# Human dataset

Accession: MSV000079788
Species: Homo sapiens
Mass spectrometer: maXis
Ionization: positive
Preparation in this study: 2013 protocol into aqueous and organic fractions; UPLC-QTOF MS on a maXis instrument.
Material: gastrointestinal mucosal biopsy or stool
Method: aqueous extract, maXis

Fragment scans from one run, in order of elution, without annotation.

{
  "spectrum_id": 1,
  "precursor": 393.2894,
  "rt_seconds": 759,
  "ions": [[158.9930,25.8],[170.9930,32.6],[173.0076,21.7],[174.9869,30.9],[184.9795,30.1],[189.0021,24.2],[307.1319,41.8],[309.1475,56.2],[311.1609,53.3],[325.1461,21.6],[327.1541,45.0],[329.1685,50.5],[347.1803,39.5],[393.2894,100.0]]
}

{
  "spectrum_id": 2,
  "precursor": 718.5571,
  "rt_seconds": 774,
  "ions": [[184.0667,29.3],[252.2588,11.2],[264.2569,59.6],[266.2754,31.4],[272.2484,29.0],[284.2845,33.6],[518.4767,11.8],[520.4856,16.2],[538.5014,100.0],[538.5759,11.8],[539.5020,53.5],[540.5096,11.6],[556.5111,37.6],[557.5110,17.0]]
}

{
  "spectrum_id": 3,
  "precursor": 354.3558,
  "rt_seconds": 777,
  "ions": [[102.0829,19.9],[124.9946,35.8],[131.9210,8.3],[133.9239,8.1],[145.0135,9.2],[172.8558,8.3],[184.0636,100.0],[197.0890,9.5],[230.1306,8.4],[230.1788,9.5],[264.2530,15.0],[266.2714,11.2],[284.2823,38.1],[354.3537,81.5]]
}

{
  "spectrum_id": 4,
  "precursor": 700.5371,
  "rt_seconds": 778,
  "ions": [[184.0639,52.1],[185.0642,3.6],[252.2565,9.8],[253.2575,3.5],[264.2557,100.0],[265.2572,22.0],[266.2622,5.6],[282.2658,14.3],[502.4698,7.1],[520.4828,19.4],[521.4861,7.1],[682.5280,8.2],[698.4492,3.6],[698.9478,4.3]]
}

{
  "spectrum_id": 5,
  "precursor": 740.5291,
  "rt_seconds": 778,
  "ions": [[79.0814,11.1],[141.1598,18.8],[144.0664,10.6],[177.1035,12.4],[184.0645,39.1],[200.0872,13.4],[224.1156,11.0],[241.1235,10.7],[309.1995,12.0],[339.8757,10.7],[345.2167,11.5],[492.2268,11.3],[738.5157,23.5],[740.5284,100.0]]
}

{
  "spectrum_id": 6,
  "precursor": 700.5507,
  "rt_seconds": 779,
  "ions": [[184.0674,39.9],[252.2609,12.3],[256.2578,5.9],[264.2604,100.0],[265.2632,32.3],[282.2707,11.8],[283.2734,4.8],[490.4854,4.7],[502.4835,6.3],[520.4933,15.2],[521.4957,5.5],[682.5420,8.7],[683.5483,4.8],[698.4672,6.6]]
}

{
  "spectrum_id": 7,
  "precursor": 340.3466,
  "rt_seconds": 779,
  "ions": [[100.0715,27.0],[113.0891,12.5],[135.1115,12.5],[149.1262,16.1],[150.9816,13.8],[155.0287,12.8],[172.1665,15.1],[187.0005,13.2],[272.1029,14.2],[282.2656,13.6],[285.2826,17.4],[302.1022,13.8],[338.3322,18.4],[340.3469,100.0]]
}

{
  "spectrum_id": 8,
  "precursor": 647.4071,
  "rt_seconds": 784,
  "ions": [[134.9768,21.6],[155.9793,19.4],[161.0393,26.1],[184.0044,22.0],[184.0593,25.4],[272.1725,18.0],[310.1343,28.7],[353.6821,18.7],[415.8535,17.5],[443.2772,17.5],[629.0604,17.8],[635.2825,19.0],[644.4162,33.2],[647.4061,100.0]]
}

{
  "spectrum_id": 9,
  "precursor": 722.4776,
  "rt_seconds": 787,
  "ions": [[141.1560,18.0],[184.0651,69.0],[185.0710,14.3],[199.0868,14.4],[279.2498,14.8],[359.2411,100.0],[360.2417,26.8],[364.2438,15.7],[539.5018,13.9],[581.4695,19.1],[719.4794,12.5],[719.9688,11.1],[720.4663,47.2],[720.9719,56.3]]
}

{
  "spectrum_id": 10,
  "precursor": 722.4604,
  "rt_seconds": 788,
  "ions": [[117.0820,23.1],[184.0598,100.0],[205.1282,15.1],[228.1580,14.9],[261.2349,13.6],[266.2641,20.4],[279.2491,18.9],[359.2309,74.7],[360.2360,14.6],[364.2342,40.7],[538.4874,16.3],[719.4598,17.1],[720.4456,88.6],[720.9512,51.9]]
}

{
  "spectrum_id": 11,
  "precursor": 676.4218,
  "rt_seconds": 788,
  "ions": [[108.0829,11.3],[117.0838,11.7],[124.0730,27.2],[188.0000,15.0],[192.7667,11.6],[310.1435,19.6],[331.1940,18.4],[338.1667,15.5],[358.2005,13.5],[375.1962,16.2],[529.2889,10.9],[673.3986,10.9],[673.7382,22.3],[676.4232,100.0]]
}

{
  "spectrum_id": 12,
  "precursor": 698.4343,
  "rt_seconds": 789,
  "ions": [[101.0516,25.8],[117.0825,24.0],[139.1467,18.7],[175.1219,17.8],[199.1923,25.5],[233.1561,22.5],[264.2491,55.4],[265.2519,24.3],[284.2782,22.8],[492.0663,18.7],[510.2789,19.3],[522.4811,25.8],[696.7457,18.5],[698.4325,100.0]]
}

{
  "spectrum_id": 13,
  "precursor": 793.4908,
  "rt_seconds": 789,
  "ions": [[109.0978,10.5],[117.0843,11.9],[141.1548,20.9],[177.0963,12.7],[184.0591,100.0],[199.1899,9.5],[205.1321,13.4],[250.7815,9.3],[373.2054,11.0],[431.2253,10.2],[502.3000,14.4],[790.5451,10.7],[791.5250,16.5],[793.4916,56.8]]
}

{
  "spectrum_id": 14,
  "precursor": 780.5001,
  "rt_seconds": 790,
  "ions": [[117.0816,6.5],[124.9905,3.6],[133.0772,6.0],[141.1550,4.1],[146.9719,4.3],[184.0606,100.0],[185.0628,11.8],[199.1948,4.5],[272.1780,3.4],[577.4798,3.7],[719.4068,4.1],[778.4871,12.4],[778.9898,12.9],[780.4944,8.7]]
}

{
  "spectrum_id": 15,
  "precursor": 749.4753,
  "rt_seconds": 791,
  "ions": [[131.0749,11.4],[161.1095,10.7],[171.1601,11.3],[175.1218,17.3],[177.1008,11.0],[184.0603,100.0],[187.1323,10.4],[359.2345,27.2],[388.2343,13.0],[605.5137,12.4],[746.1159,17.3],[746.4525,27.7],[746.7917,16.7],[749.4661,83.9]]
}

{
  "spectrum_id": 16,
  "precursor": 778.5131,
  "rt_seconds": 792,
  "ions": [[98.9834,6.1],[124.9967,8.8],[133.0808,8.2],[141.1587,8.3],[146.9763,10.7],[177.1060,5.5],[184.0668,100.0],[185.0703,6.8],[316.2069,4.9],[389.2918,5.8],[596.4538,6.2],[599.4877,5.6],[719.4459,5.0],[778.5208,23.0]]
}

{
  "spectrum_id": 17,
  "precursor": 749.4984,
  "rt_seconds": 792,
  "ions": [[117.0859,13.5],[184.0677,70.5],[185.0706,14.0],[191.1242,12.0],[329.2465,8.5],[332.2071,9.3],[359.2470,29.8],[360.2541,16.6],[361.2630,27.1],[605.5280,12.6],[746.1415,20.1],[746.4730,11.8],[747.1396,12.1],[749.4984,100.0]]
}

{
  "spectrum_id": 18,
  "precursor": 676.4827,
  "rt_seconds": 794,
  "ions": [[103.0759,16.7],[133.0869,25.4],[166.1427,13.7],[177.1151,20.0],[177.1576,13.7],[199.0974,16.4],[227.1867,12.9],[301.2075,15.1],[308.2359,18.0],[331.2888,15.7],[429.2971,20.3],[445.2897,18.2],[503.3320,13.3],[676.4843,100.0]]
}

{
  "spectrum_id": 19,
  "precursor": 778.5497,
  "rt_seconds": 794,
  "ions": [[125.0013,5.3],[145.1232,4.4],[146.9845,5.2],[184.0757,100.0],[185.0775,6.1],[213.1110,3.7],[389.3120,5.1],[422.0629,3.9],[511.4025,3.7],[595.4749,4.3],[599.5107,4.6],[731.8301,5.0],[776.5170,3.8],[778.5524,26.5]]
}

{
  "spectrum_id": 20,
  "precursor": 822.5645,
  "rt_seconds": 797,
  "ions": [[117.0951,18.5],[141.1648,15.7],[147.1054,18.5],[184.0723,20.0],[217.1228,12.4],[235.1866,14.2],[251.1921,13.2],[257.2474,13.7],[316.2185,12.4],[331.2132,13.9],[371.2478,13.4],[593.3590,14.2],[757.5211,12.6],[822.5641,100.0]]
}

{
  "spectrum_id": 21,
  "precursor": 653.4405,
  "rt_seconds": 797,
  "ions": [[131.0860,31.8],[167.0559,28.1],[199.2064,40.4],[219.1515,31.8],[233.1729,37.5],[235.1561,38.2],[257.2455,33.3],[284.2906,33.7],[330.1951,28.1],[346.3127,27.0],[373.2267,27.7],[397.2114,35.6],[634.6433,44.9],[653.4451,100.0]]
}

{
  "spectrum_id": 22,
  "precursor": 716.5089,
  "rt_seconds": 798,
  "ions": [[117.0880,14.4],[159.1318,12.2],[177.1085,17.2],[184.0694,100.0],[199.2011,19.3],[213.1029,12.4],[243.1145,20.4],[264.2638,12.6],[387.2432,11.9],[513.3792,16.3],[575.4956,56.4],[576.4976,33.7],[628.3774,12.6],[713.4879,17.7]]
}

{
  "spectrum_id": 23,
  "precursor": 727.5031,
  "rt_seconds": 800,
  "ions": [[103.0738,8.4],[117.0924,15.4],[133.0855,11.3],[151.0806,9.6],[175.0965,9.5],[184.0724,11.4],[199.2032,11.0],[243.2313,11.7],[301.2142,10.8],[303.1768,8.9],[361.2732,15.5],[387.2413,9.5],[461.2756,9.4],[727.5026,100.0]]
}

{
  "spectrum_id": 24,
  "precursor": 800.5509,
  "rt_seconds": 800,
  "ions": [[133.0825,16.9],[141.1639,11.6],[175.1303,11.8],[177.1151,15.4],[184.0706,17.9],[199.2018,13.4],[205.1440,11.9],[213.1071,10.9],[250.1889,10.7],[347.1991,14.4],[403.2287,12.1],[475.2840,11.5],[745.4769,17.5],[800.5543,100.0]]
}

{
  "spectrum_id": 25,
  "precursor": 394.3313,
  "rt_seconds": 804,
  "ions": [[106.0617,0.5],[134.0911,14.4],[135.0948,1.9],[282.2100,0.6],[322.2381,1.4],[323.2466,4.6],[324.2496,0.9],[394.3310,100.0]]
}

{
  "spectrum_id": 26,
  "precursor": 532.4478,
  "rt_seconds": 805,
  "ions": [[104.9960,19.6],[280.2559,8.7],[308.7864,7.0],[309.8107,7.4],[318.7816,6.8],[365.1424,8.3],[381.7849,14.0],[406.7875,7.9],[426.7903,7.6],[471.7619,10.1],[489.7917,10.6],[530.4235,7.6],[530.4532,12.8],[532.4465,100.0]]
}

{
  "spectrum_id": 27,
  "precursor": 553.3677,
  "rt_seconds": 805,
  "ions": [[102.0637,4.9],[158.0612,4.8],[263.1862,8.8],[300.2788,5.3],[300.6946,4.7],[313.1675,100.0],[314.1690,17.9],[315.1618,7.9],[316.1616,4.9],[550.6051,19.6],[551.3342,5.5],[551.4809,5.0],[551.6097,18.2],[553.3644,45.1]]
}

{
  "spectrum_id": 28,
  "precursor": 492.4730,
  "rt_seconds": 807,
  "ions": [[158.9612,15.3],[224.2305,17.6],[236.2343,100.0],[237.2407,18.1],[252.2701,20.0],[264.2657,70.1],[282.2760,33.7],[292.7993,14.4],[314.9674,15.1],[318.7928,24.8],[336.8040,17.3],[337.8073,20.5],[363.7815,23.3],[381.8044,17.3]]
}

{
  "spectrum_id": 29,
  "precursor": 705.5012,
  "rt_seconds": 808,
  "ions": [[117.0911,4.5],[125.0003,3.8],[141.1647,3.7],[166.0910,5.6],[184.0748,100.0],[185.0812,11.0],[199.0961,3.8],[250.1867,4.2],[279.2098,3.6],[658.4599,3.8],[702.4837,4.7],[702.8074,5.4],[703.1456,6.2],[705.5028,54.9]]
}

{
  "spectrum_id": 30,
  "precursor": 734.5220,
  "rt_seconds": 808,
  "ions": [[103.0776,9.5],[133.0873,9.2],[147.1084,6.8],[177.1175,12.4],[184.0755,70.1],[185.0787,8.3],[199.2048,10.3],[730.8271,7.3],[731.1649,11.5],[731.8364,7.4],[732.1658,7.4],[732.4992,8.3],[732.5606,7.4],[734.5213,100.0]]
}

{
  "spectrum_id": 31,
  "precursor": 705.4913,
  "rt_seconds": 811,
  "ions": [[117.0893,4.5],[133.0860,9.5],[175.1321,4.8],[177.1109,8.4],[184.0731,100.0],[185.0739,4.9],[308.7248,4.6],[390.2669,4.3],[453.3515,4.3],[525.3491,4.3],[621.4193,7.1],[702.4732,6.7],[703.1165,4.7],[705.4907,41.2]]
}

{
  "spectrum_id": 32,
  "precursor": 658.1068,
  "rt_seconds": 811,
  "ions": [[99.1150,19.9],[117.0906,18.3],[151.0820,25.5],[199.2041,19.9],[395.3018,17.9],[445.2678,21.4],[453.7937,19.9],[654.9612,47.4],[655.4473,36.0],[655.4810,34.9],[655.5465,28.2],[655.9582,18.3],[656.4312,25.1],[658.1091,100.0]]
}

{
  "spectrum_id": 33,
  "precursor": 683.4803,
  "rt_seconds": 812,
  "ions": [[117.0931,8.7],[141.1637,10.0],[199.0943,6.3],[199.2017,7.1],[206.1543,5.8],[228.1735,5.6],[257.2443,4.8],[271.1513,5.0],[331.2092,6.3],[371.2397,4.5],[387.2329,5.7],[417.2404,4.3],[663.4484,5.9],[683.4805,100.0]]
}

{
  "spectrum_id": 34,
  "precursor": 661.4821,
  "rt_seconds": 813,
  "ions": [[177.1156,17.5],[199.2072,16.8],[213.1134,12.0],[227.1293,10.3],[255.1613,10.7],[445.2816,14.3],[489.3067,9.7],[614.4283,15.3],[658.1234,42.2],[658.4611,62.1],[658.7944,28.9],[659.1256,19.3],[659.4484,21.9],[661.4808,100.0]]
}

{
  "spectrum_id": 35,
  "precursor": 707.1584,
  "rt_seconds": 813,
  "ions": [[117.0943,8.3],[125.0020,6.2],[133.0897,4.2],[141.1662,4.1],[175.1384,4.3],[177.1174,4.1],[184.0774,100.0],[185.0792,4.6],[219.1657,3.9],[431.2741,4.8],[704.5135,4.2],[705.0186,7.0],[705.5096,22.7],[707.1602,39.3]]
}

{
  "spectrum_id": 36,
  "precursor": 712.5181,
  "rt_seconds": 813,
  "ions": [[133.0906,10.4],[141.1648,14.2],[147.1057,10.1],[166.0927,8.9],[175.1354,9.0],[177.1141,8.1],[178.1207,8.9],[199.0977,7.9],[401.2604,9.3],[445.2869,10.5],[504.3888,8.2],[569.4471,8.9],[679.4728,8.9],[712.5179,100.0]]
}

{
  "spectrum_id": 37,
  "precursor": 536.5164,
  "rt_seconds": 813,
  "ions": [[236.2426,24.5],[250.2567,29.2],[262.2580,100.0],[263.2597,40.3],[264.2744,94.8],[280.2738,26.3],[281.2758,27.2],[282.2875,21.9],[318.8003,23.5],[336.8119,42.2],[363.7986,21.6],[381.8078,20.8],[408.7985,18.9],[471.8100,23.6]]
}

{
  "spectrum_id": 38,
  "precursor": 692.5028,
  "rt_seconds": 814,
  "ions": [[117.0950,20.7],[133.0925,12.9],[141.1719,12.7],[177.1245,15.1],[279.7187,13.2],[417.2703,14.2],[453.3736,11.8],[563.3655,11.3],[643.4706,11.3],[667.8198,11.0],[668.1544,14.4],[689.5228,12.1],[690.5190,27.3],[692.5025,100.0]]
}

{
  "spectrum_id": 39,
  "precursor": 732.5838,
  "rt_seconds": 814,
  "ions": [[99.0845,2.8],[175.1426,3.0],[177.1208,5.3],[184.0819,100.0],[185.0869,7.5],[199.1024,4.7],[199.2197,4.9],[229.2256,3.2],[257.2638,4.2],[337.2581,3.0],[678.1594,2.9],[730.1862,3.2],[730.8636,5.4],[732.5818,4.2]]
}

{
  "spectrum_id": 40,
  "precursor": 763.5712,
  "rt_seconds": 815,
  "ions": [[111.1217,14.9],[117.0975,13.3],[131.0911,13.3],[133.0935,15.8],[141.1714,13.3],[184.0829,56.3],[199.2131,21.5],[385.2905,25.6],[387.2509,12.8],[431.2799,13.4],[445.3031,13.7],[740.8680,11.7],[760.5507,16.1],[763.5743,100.0]]
}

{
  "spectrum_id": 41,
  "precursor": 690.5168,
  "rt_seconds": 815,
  "ions": [[117.0969,38.6],[133.0937,24.7],[141.1689,41.4],[165.1098,25.9],[177.1220,35.5],[199.1051,24.5],[233.1856,24.0],[258.2098,33.2],[445.2904,26.8],[644.1642,29.9],[687.5043,28.9],[687.8338,36.9],[688.8130,47.5],[690.5232,100.0]]
}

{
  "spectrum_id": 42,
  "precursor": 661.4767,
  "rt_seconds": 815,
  "ions": [[144.0797,7.9],[177.1160,7.8],[199.0985,8.9],[199.2098,9.5],[241.1452,8.5],[283.1794,10.5],[359.2705,9.9],[395.3192,7.6],[417.2663,9.0],[658.1189,11.0],[658.4536,28.1],[658.7944,14.6],[659.1347,17.3],[661.4778,100.0]]
}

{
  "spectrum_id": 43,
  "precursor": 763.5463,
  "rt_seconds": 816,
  "ions": [[133.0862,8.2],[141.1679,7.5],[175.1338,12.4],[184.0762,21.8],[199.0971,7.1],[453.3615,6.7],[487.3301,7.2],[571.4186,8.0],[716.1514,7.3],[741.1869,8.2],[760.1913,11.5],[760.5129,13.3],[760.8611,7.1],[763.5486,100.0]]
}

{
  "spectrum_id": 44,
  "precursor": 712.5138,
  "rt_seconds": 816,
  "ions": [[103.0781,9.8],[117.0925,13.1],[133.0907,8.8],[155.1001,9.4],[177.1109,11.7],[221.1566,9.6],[233.1779,16.4],[243.2310,8.2],[315.2957,12.5],[524.3793,7.5],[689.5258,7.3],[710.6119,8.6],[710.8204,9.0],[712.5118,100.0]]
}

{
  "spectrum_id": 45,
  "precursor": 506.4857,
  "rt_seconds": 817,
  "ions": [[90.9251,9.9],[115.9733,11.7],[133.0902,9.8],[238.2465,16.3],[240.2286,15.4],[241.2265,9.2],[250.2478,100.0],[251.2528,16.7],[264.2628,26.8],[268.2594,25.0],[270.2717,19.7],[284.1599,9.3],[503.3426,15.1],[504.3312,15.1]]
}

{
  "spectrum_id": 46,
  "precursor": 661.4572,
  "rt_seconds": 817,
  "ions": [[117.0860,6.6],[133.0842,6.7],[161.1145,6.2],[236.1633,8.0],[255.1473,5.3],[309.2736,6.6],[315.2880,5.3],[331.2075,5.5],[387.2271,5.5],[658.1145,6.6],[658.4412,7.6],[659.0919,10.7],[659.4242,7.0],[661.4605,100.0]]
}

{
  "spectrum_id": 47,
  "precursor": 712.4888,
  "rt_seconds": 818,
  "ions": [[117.0913,5.3],[133.0836,8.2],[141.1608,5.0],[173.0948,6.0],[177.1101,11.2],[199.0899,9.5],[199.2015,8.3],[227.1199,8.3],[389.2414,5.1],[453.3521,5.1],[546.4700,7.1],[583.3900,5.7],[667.4846,7.5],[712.4901,100.0]]
}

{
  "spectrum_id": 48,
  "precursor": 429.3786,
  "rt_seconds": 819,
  "ions": [[131.9660,6.6],[149.0991,22.2],[159.1214,10.1],[163.1147,10.7],[165.0935,100.0],[166.0973,15.6],[175.1115,8.8],[177.0943,19.8],[189.1290,6.7],[191.1103,20.7],[205.1235,15.6],[219.1439,9.3],[427.3383,7.5],[429.3754,14.0]]
}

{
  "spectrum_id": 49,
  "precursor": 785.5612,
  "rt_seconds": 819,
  "ions": [[117.0910,3.0],[124.9996,3.1],[141.1657,4.3],[151.0862,3.0],[184.0763,100.0],[185.0784,9.2],[186.0843,2.7],[199.0975,4.7],[461.2722,2.4],[692.4779,3.4],[765.2010,2.8],[782.5838,6.0],[783.5903,4.7],[785.5621,33.2]]
}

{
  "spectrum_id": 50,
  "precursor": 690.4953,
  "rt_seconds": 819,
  "ions": [[141.1655,12.9],[177.1160,10.4],[199.0971,12.2],[199.2092,8.3],[257.2529,20.5],[299.1930,11.6],[667.4633,9.8],[677.4586,8.3],[686.8087,16.1],[687.1422,8.9],[687.4724,20.3],[687.8035,10.6],[688.1332,13.1],[690.4983,100.0]]
}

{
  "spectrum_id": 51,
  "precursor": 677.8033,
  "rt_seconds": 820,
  "ions": [[117.0903,13.5],[133.0867,23.0],[195.1196,13.0],[233.1736,12.6],[242.1914,16.7],[265.1885,11.7],[322.2521,16.1],[563.3801,17.9],[621.4172,11.7],[675.1980,12.9],[675.4958,42.3],[675.5380,14.4],[675.9901,19.4],[677.8032,100.0]]
}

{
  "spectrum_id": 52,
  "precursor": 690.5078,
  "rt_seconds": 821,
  "ions": [[141.1695,11.4],[161.1213,8.2],[177.1172,7.8],[199.2059,12.9],[257.2547,5.9],[445.2904,6.0],[447.2737,5.8],[551.5195,8.5],[687.1461,12.3],[687.4852,16.2],[687.8219,8.8],[688.1526,6.8],[688.4890,14.8],[690.5106,100.0]]
}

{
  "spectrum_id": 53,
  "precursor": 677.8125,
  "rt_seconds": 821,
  "ions": [[141.1679,17.2],[177.1136,14.3],[199.0957,23.8],[199.2127,20.8],[221.1435,14.7],[228.1766,15.1],[257.2556,16.7],[265.1697,17.5],[453.3723,20.0],[482.8157,15.6],[563.3899,12.8],[675.5043,34.1],[676.0102,23.0],[677.8121,100.0]]
}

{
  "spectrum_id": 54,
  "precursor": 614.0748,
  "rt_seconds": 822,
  "ions": [[117.0880,23.7],[141.1629,19.6],[177.1106,34.0],[284.2563,21.5],[329.1852,18.5],[331.2098,18.8],[453.3451,19.0],[557.1612,21.7],[610.9266,43.8],[611.4293,21.7],[611.5184,45.0],[611.9288,27.7],[612.5181,37.1],[614.0771,100.0]]
}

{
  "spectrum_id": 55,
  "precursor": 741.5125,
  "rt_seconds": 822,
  "ions": [[133.0867,13.0],[147.0982,6.0],[164.0060,5.7],[184.0681,8.8],[199.1997,7.2],[243.2276,7.3],[250.1824,6.6],[330.1922,6.1],[361.2703,12.1],[362.2747,15.7],[371.7327,5.7],[716.8182,7.3],[720.8098,7.5],[741.5129,100.0]]
}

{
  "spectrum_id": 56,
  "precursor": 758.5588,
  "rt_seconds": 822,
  "ions": [[117.0889,4.0],[124.9989,4.5],[175.1303,5.4],[177.1090,6.3],[184.0712,100.0],[185.0734,12.5],[199.0902,4.4],[755.4963,7.0],[755.5197,5.5],[755.5296,5.3],[755.8358,7.2],[756.5170,14.0],[757.0211,10.6],[758.5600,9.8]]
}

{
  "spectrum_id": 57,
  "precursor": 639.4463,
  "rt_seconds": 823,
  "ions": [[133.0832,14.7],[147.0993,10.3],[177.1119,10.4],[199.2055,11.5],[243.2268,8.7],[283.2587,18.8],[311.2859,31.7],[312.2974,8.9],[471.2974,8.5],[501.3322,8.4],[539.3461,8.0],[597.6609,9.0],[620.0853,7.7],[639.4473,100.0]]
}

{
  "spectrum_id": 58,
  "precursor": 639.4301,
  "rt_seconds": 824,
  "ions": [[117.0874,10.7],[133.0815,6.3],[141.1595,10.3],[177.1049,8.1],[219.1477,7.7],[228.1595,10.4],[283.2529,12.8],[284.2574,6.9],[311.2837,22.7],[389.2357,6.9],[429.7653,6.5],[450.4558,6.3],[460.2752,7.3],[639.4319,100.0]]
}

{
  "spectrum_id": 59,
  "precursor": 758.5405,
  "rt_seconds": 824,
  "ions": [[133.0802,7.3],[175.1236,3.9],[184.0666,100.0],[185.0688,7.3],[199.1982,6.4],[219.1497,4.2],[389.2317,4.7],[453.3343,4.7],[701.7792,4.5],[735.4699,4.0],[755.5049,7.3],[756.0055,7.9],[756.5106,11.1],[757.0099,15.6]]
}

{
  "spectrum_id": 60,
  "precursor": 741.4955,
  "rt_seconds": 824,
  "ions": [[175.1261,7.3],[177.1062,7.7],[184.0700,8.5],[199.1999,8.0],[233.1650,7.3],[279.7046,9.2],[287.1940,7.2],[293.7050,10.0],[361.2591,9.2],[468.2870,7.1],[687.0898,7.3],[696.7763,7.3],[720.7983,7.7],[741.4957,100.0]]
}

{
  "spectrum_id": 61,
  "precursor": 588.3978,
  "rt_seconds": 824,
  "ions": [[172.1183,11.4],[199.0888,12.0],[227.1139,10.0],[235.1571,9.7],[257.1888,10.2],[301.2541,10.6],[421.1594,10.6],[430.7507,9.7],[455.2271,10.7],[585.0651,11.6],[585.7148,9.9],[586.0379,9.7],[586.3429,17.5],[588.4006,100.0]]
}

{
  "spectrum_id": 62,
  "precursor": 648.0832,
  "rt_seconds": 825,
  "ions": [[124.0793,33.3],[133.0816,34.7],[177.1057,40.9],[191.1224,21.5],[257.1855,31.5],[332.1997,24.2],[345.2352,19.9],[401.2726,17.6],[445.2663,17.8],[504.3100,22.4],[644.0646,18.9],[646.1558,21.7],[646.4374,70.3],[648.0842,100.0]]
}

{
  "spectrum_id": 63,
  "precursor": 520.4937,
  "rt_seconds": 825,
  "ions": [[132.9782,12.7],[152.0951,9.4],[158.0854,10.4],[192.0577,11.8],[194.9916,13.3],[250.2453,15.0],[252.2614,31.1],[264.2603,100.0],[265.2657,22.3],[282.2688,26.3],[283.2719,13.8],[283.3020,12.4],[365.1521,14.9],[376.8098,11.8]]
}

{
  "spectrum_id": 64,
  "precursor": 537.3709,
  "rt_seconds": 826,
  "ions": [[252.2608,13.4],[253.2624,2.9],[256.2556,2.3],[264.2609,100.0],[265.2641,20.8],[266.2648,2.3],[282.2704,16.8],[283.2735,2.3],[520.4926,4.9],[537.3708,6.9]]
}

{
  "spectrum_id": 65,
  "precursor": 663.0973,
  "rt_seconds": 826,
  "ions": [[117.0897,34.5],[133.0814,17.6],[177.1062,20.1],[199.0877,34.9],[199.1980,19.1],[265.1541,17.9],[293.2272,18.7],[371.2242,17.2],[429.2786,17.8],[431.2603,17.6],[475.2639,18.5],[660.4131,34.5],[661.4486,87.0],[663.0941,100.0]]
}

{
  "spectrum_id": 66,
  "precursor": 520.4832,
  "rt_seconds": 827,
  "ions": [[121.0950,3.5],[194.9792,3.2],[252.2565,14.9],[253.2632,5.5],[256.2498,3.6],[257.2519,3.2],[264.2548,100.0],[265.2596,31.0],[282.2635,30.0],[282.3105,2.3],[283.2664,3.6],[490.4639,2.5],[517.4288,2.1],[520.4796,3.1]]
}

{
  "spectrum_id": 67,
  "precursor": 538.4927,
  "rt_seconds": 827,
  "ions": [[252.2555,12.6],[253.2585,2.1],[256.2489,2.0],[264.2560,100.0],[265.2584,19.3],[282.2649,14.4],[283.2672,3.2],[520.4824,3.0]]
}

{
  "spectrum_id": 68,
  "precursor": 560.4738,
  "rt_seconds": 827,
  "ions": [[89.0553,3.6],[124.0733,3.9],[133.0740,4.0],[151.0910,4.0],[195.1110,6.4],[223.0692,5.1],[243.2143,4.1],[360.1970,3.7],[401.2476,3.9],[407.2704,4.2],[433.2159,3.6],[461.2508,4.2],[557.4063,4.2],[560.4723,100.0]]
}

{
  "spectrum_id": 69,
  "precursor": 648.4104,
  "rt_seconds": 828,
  "ions": [[117.0843,13.3],[177.1064,13.0],[191.1135,11.5],[199.0846,19.8],[243.2236,11.0],[255.1558,9.5],[347.1291,10.2],[373.1940,11.1],[387.2192,11.6],[525.8299,9.2],[587.4913,10.7],[629.3967,14.0],[646.4316,43.9],[648.4080,100.0]]
}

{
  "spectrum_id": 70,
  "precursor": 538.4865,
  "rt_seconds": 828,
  "ions": [[252.2537,11.2],[253.2570,2.4],[264.2531,100.0],[265.2558,18.6],[282.2620,14.6],[283.2648,2.8]]
}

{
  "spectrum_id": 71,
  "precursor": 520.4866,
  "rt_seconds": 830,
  "ions": [[252.2566,14.8],[253.2610,2.5],[256.2505,4.6],[264.2565,100.0],[265.2592,23.7],[266.2646,2.7],[282.2661,14.2],[283.2689,3.8]]
}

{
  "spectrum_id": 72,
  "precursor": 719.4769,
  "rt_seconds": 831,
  "ions": [[117.0849,10.9],[133.0793,10.0],[141.1594,10.7],[166.0817,10.5],[261.1452,9.4],[371.2223,10.6],[577.4921,14.1],[578.4939,11.3],[697.0890,11.0],[716.1255,14.2],[716.4572,32.4],[717.1189,17.4],[717.4620,10.5],[719.4824,100.0]]
}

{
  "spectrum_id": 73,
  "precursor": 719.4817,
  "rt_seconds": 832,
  "ions": [[117.0870,7.2],[133.0798,10.7],[173.0926,7.5],[177.1077,8.9],[243.2222,7.6],[255.1435,6.8],[577.5001,13.6],[578.5067,12.5],[679.4455,7.2],[716.4630,22.2],[716.7934,19.8],[717.1215,13.6],[717.4563,9.2],[719.4852,100.0]]
}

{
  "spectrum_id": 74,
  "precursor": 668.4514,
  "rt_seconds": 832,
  "ions": [[117.0891,6.9],[141.1577,8.8],[142.1652,6.5],[199.1968,6.0],[200.1985,5.5],[243.2218,5.6],[264.1919,5.7],[311.2849,7.2],[401.2292,6.3],[459.2758,9.2],[521.2846,6.7],[648.0782,6.8],[666.9417,6.5],[668.4496,100.0]]
}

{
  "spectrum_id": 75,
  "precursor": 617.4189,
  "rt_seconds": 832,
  "ions": [[331.9445,6.7],[353.9323,5.1],[387.2242,5.3],[447.2538,6.5],[477.9659,7.5],[539.9835,15.7],[557.9979,11.1],[560.4808,8.1],[561.4860,6.3],[614.0549,6.5],[614.7204,6.0],[615.0450,6.3],[615.4091,6.1],[617.4199,100.0]]
}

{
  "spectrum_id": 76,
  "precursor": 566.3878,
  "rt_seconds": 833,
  "ions": [[133.0794,3.4],[250.2421,4.1],[262.2435,59.1],[263.2432,7.0],[263.7530,3.2],[264.2589,27.2],[280.2568,4.4],[310.3006,3.5],[375.1350,3.5],[381.9377,3.5],[460.4129,3.6],[487.3376,4.0],[564.5112,3.3],[566.3876,100.0]]
}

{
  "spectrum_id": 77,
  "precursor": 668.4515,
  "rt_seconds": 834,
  "ions": [[124.0760,5.5],[141.1589,7.8],[161.1105,5.0],[176.1319,4.4],[177.1029,6.3],[191.1232,4.5],[199.0883,4.0],[286.2053,5.5],[427.3115,4.4],[439.2632,4.2],[622.0022,4.1],[622.4081,7.3],[666.5980,4.0],[668.4512,100.0]]
}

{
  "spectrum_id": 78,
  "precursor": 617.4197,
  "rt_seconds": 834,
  "ions": [[177.1050,5.6],[199.1987,6.3],[283.2454,6.1],[375.9594,6.8],[455.9676,7.3],[475.9816,6.8],[477.9753,5.6],[539.9894,12.3],[557.9958,6.0],[614.3945,5.5],[614.7228,6.2],[615.3979,7.1],[615.7216,6.3],[617.4214,100.0]]
}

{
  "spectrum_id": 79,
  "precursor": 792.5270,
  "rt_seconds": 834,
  "ions": [[117.0868,7.2],[133.0841,8.3],[213.1015,8.1],[235.1700,9.6],[243.2225,8.1],[250.1714,11.0],[279.1924,7.5],[343.2640,5.9],[352.2267,5.8],[786.4141,6.3],[789.8378,7.2],[790.5082,9.9],[790.5744,6.3],[792.5275,100.0]]
}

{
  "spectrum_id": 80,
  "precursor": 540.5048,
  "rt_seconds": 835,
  "ions": [[252.2522,17.1],[253.2542,4.7],[254.2683,5.9],[256.2496,21.4],[257.2514,4.7],[264.2530,100.0],[265.2557,22.2],[266.2682,19.8],[282.2623,14.1],[283.2658,7.3],[284.2782,26.7],[302.2900,4.3],[522.4926,27.4],[523.4969,9.3]]
}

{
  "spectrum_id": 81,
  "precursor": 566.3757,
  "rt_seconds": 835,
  "ions": [[158.9547,4.3],[210.1965,4.2],[240.2214,4.4],[262.2379,27.3],[263.2430,6.4],[264.2507,31.8],[265.2573,7.6],[268.2457,5.4],[280.2436,8.2],[282.2631,6.9],[297.2153,5.0],[515.2782,4.7],[522.4956,4.6],[566.3778,100.0]]
}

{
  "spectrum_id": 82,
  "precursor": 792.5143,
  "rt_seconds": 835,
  "ions": [[68.9031,14.0],[117.0894,14.0],[141.1547,16.5],[146.9706,13.2],[199.1908,12.7],[208.8643,10.9],[233.1559,11.9],[238.1341,16.6],[257.2344,13.9],[322.7183,11.1],[736.1160,12.0],[746.1203,12.5],[769.8134,13.3],[792.5157,100.0]]
}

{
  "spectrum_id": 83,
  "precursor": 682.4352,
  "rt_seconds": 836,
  "ions": [[133.0791,90.7],[199.1904,85.6],[216.1254,82.2],[235.1315,79.7],[331.1874,89.8],[544.3330,79.7],[620.3795,89.8],[657.4178,70.3],[659.0953,83.1],[662.4137,100.0],[670.2538,73.7],[679.4291,68.6],[680.4301,78.8],[680.4689,89.0]]
}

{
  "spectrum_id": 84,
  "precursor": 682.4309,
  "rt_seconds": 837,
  "ions": [[91.0470,8.5],[141.1533,9.6],[199.0777,10.6],[233.1627,13.5],[257.1676,11.2],[257.2253,9.4],[306.8372,8.2],[436.2560,10.3],[511.3611,16.5],[616.3945,9.9],[646.4276,9.7],[663.6509,8.9],[679.5426,9.0],[682.4390,100.0]]
}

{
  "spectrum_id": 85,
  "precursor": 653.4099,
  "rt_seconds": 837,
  "ions": [[141.1544,22.0],[144.0660,10.1],[157.1427,6.8],[177.0981,10.4],[199.0808,10.9],[213.0945,8.6],[217.0899,7.1],[219.1360,6.8],[296.8538,7.0],[405.2137,8.1],[453.3297,7.9],[573.3495,7.6],[651.3642,7.2],[653.4128,100.0]]
}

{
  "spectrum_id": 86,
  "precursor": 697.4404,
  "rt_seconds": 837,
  "ions": [[117.0822,15.8],[133.0761,9.1],[199.0802,11.2],[199.1853,8.0],[308.1989,9.6],[315.2637,9.7],[331.1814,13.0],[395.2832,8.6],[403.2008,6.9],[429.2507,8.7],[668.9460,8.6],[673.4252,8.2],[677.4039,9.3],[697.4417,100.0]]
}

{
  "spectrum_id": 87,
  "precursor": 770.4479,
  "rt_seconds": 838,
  "ions": [[117.0774,7.4],[141.1461,5.6],[144.0564,4.9],[158.0730,5.2],[184.0451,6.4],[205.1183,9.6],[242.1528,5.0],[243.2614,5.6],[257.1657,13.0],[257.2159,9.7],[258.1077,4.9],[715.4421,6.8],[716.3858,5.2],[770.4454,100.0]]
}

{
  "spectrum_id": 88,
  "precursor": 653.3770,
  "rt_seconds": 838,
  "ions": [[102.0532,7.1],[161.0959,11.7],[171.1478,7.7],[199.1802,9.6],[283.1415,9.8],[384.1560,7.5],[387.1920,11.5],[450.8092,7.7],[503.2836,11.4],[562.2958,8.0],[650.0113,7.5],[650.6597,9.2],[651.4733,7.2],[653.3833,100.0]]
}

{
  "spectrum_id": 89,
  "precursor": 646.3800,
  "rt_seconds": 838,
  "ions": [[123.0765,6.2],[133.0683,7.5],[141.1459,14.3],[199.0679,6.8],[249.1434,5.8],[287.2216,5.9],[315.2566,6.2],[630.8520,8.5],[643.6902,25.6],[644.0212,6.0],[644.3519,10.5],[644.4221,6.6],[644.6817,16.4],[646.3811,100.0]]
}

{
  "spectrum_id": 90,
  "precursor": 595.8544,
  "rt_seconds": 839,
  "ions": [[103.0616,6.3],[141.1558,6.6],[160.0056,6.5],[184.8636,6.1],[188.0745,6.8],[357.2416,6.6],[371.1873,7.2],[422.2985,6.3],[430.2639,6.5],[472.2784,7.8],[588.3153,7.2],[592.2880,7.7],[593.4330,13.4],[595.8549,100.0]]
}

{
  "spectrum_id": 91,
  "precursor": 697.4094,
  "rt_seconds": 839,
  "ions": [[144.0587,5.0],[177.0899,5.3],[199.0693,8.9],[199.1803,11.4],[243.0898,6.9],[257.2151,7.6],[276.1646,5.3],[316.1599,5.7],[329.1734,5.4],[343.1738,7.1],[649.3527,5.5],[653.0132,10.6],[672.7095,5.4],[697.4067,100.0]]
}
